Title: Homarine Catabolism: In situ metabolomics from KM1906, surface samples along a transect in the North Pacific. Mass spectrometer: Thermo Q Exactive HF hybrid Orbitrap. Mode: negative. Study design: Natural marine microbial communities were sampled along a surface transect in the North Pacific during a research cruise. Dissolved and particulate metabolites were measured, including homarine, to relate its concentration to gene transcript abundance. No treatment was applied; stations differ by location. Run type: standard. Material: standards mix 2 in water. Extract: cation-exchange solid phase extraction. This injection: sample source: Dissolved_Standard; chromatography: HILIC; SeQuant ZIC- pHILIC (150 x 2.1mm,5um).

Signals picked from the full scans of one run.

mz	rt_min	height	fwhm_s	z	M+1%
146.965	20.70	7.3e4	8	-	-
72.992	20.70	6.3e4	5	-	-
65.013	20.71	3.3e5	6	-	-
212.235	20.71	2.2e5	15	-	-
65.997	20.71	1.2e5	10	-	-
256.236	20.71	1.1e5	117	-	-
194.952	20.71	5.2e4	4	-	-
61.001	20.73	2.9e5	10	-	-
160.051	20.73	6.7e4	9	-	-
201.078	20.76	6.6e4	10	-	-
272.883	20.76	5.9e4	6	-	-
215.083	20.76	5.4e4	8	-	-
336.899	20.77	9.6e4	11	-	-
78.958	20.79	8.1e4	66	-	-
195.906	20.79	7.2e4	31	-	-
72.008	20.79	5.7e4	15	-	-
157.086	20.80	4.9e4	10	-	-
95.024	20.85	2.9e5	5	-	-
107.024	20.85	2.7e5	4	-	-
125.035	20.85	2.0e5	17	-	-
99.019	20.85	1.5e5	14	-	-
140.046	20.85	9.1e4	47	-	-
185.083	20.85	6.6e4	17	-	-
284.268	20.85	6.0e4	5	-	-
272.922	20.85	5.7e4	9	-	-
227.010	20.91	9.6e4	6	-	-
155.946	20.91	5.7e4	16	-	-
140.977	20.91	5.0e4	6	-	-
407.902	20.93	8.1e4	48	-	-
140.965	20.93	8.0e4	21	-	-
102.055	20.93	5.0e4	15	-	-
211.912	20.96	2.7e5	6	-	-
150.001	20.96	4.9e4	8	-	-
71.013	20.97	6.6e4	7	-	-
108.019	20.99	1.9e5	7	-	-
111.019	20.99	1.3e5	15	-	-
76.987	20.99	1.2e5	12	-	-
332.897	20.99	1.0e5	68	-	-
110.043	20.99	9.2e4	11	-	-
165.040	20.99	6.5e4	7	-	-
133.059	20.99	6.3e4	16	-	-
376.860	21.00	7.6e4	51	-	-
227.006	21.00	6.9e4	7	-	-
96.984	21.02	8.2e4	35	-	-
135.035	21.02	6.9e4	19	-	-
320.896	21.02	6.4e4	24	-	-
400.868	21.02	5.0e4	7	-	-
124.043	21.02	4.7e4	10	-	-
74.992	21.04	6.3e4	22	-	-
123.998	21.04	4.5e4	4	-	-
201.078	21.05	9.3e4	9	-	-
157.011	21.05	7.4e4	55	-	-
184.937	21.05	6.0e4	17	-	-
220.936	21.05	3.4e4	6	-	-
175.062	21.07	2.8e5	6	-	-
144.056	21.07	1.3e5	33	-	-
195.905	21.07	8.2e4	15	-	-
88.003	21.07	7.1e4	20	-	-
110.024	21.07	6.9e4	9	-	-
215.082	21.08	6.2e4	14	-	-
93.000	21.08	6.0e4	11	-	-
314.886	21.11	2.0e5	108	-	-
137.035	21.11	1.2e5	17	-	-
204.088	21.11	1.0e5	144	-	-
227.010	21.11	8.4e4	6	-	-
108.056	21.11	7.4e4	8	-	-
498.828	21.13	8.8e4	25	-	-
328.879	21.13	8.5e4	31	-	-
436.827	21.14	8.7e4	20	-	-
140.965	21.14	6.5e4	4	-	-
118.941	21.16	6.8e4	25	-	-
400.868	21.17	8.2e4	7	-	-
284.268	21.17	5.7e4	10	-	-
111.055	21.19	2.1e5	6	-	-
69.008	21.19	1.6e5	23	-	-
173.046	21.19	1.3e5	22	-	-
191.057	21.19	6.6e4	8	-	-
121.051	21.21	3.1e5	5	-	-
98.024	21.21	2.7e5	12	-	-
110.035	21.21	2.6e5	13	-	-
124.051	21.21	2.5e5	5	-	-
108.019	21.21	2.4e5	4	-	-
82.040	21.21	2.2e5	5	-	-
177.078	21.21	1.6e5	13	-	-
146.071	21.21	1.2e5	30	-	-
138.030	21.21	1.1e5	5	-	-
190.073	21.21	1.0e5	38	-	-
165.041	21.21	5.2e4	7	-	-
165.018	21.21	5.0e4	13	-	-
135.035	21.21	5.0e4	6	-	-
250.948	21.22	2.1e5	133	-	-
61.036	21.22	8.3e4	31	-	-
129.030	21.22	6.0e4	14	-	-
160.909	21.24	8.6e4	20	-	-
310.877	21.24	5.5e4	9	-	-
123.997	21.24	3.5e4	7	-	-
61.001	21.25	3.0e5	7	-	-
158.908	21.25	8.4e4	22	-	-
89.013	21.25	6.0e4	9	-	-
156.907	21.27	2.0e5	23	-	-
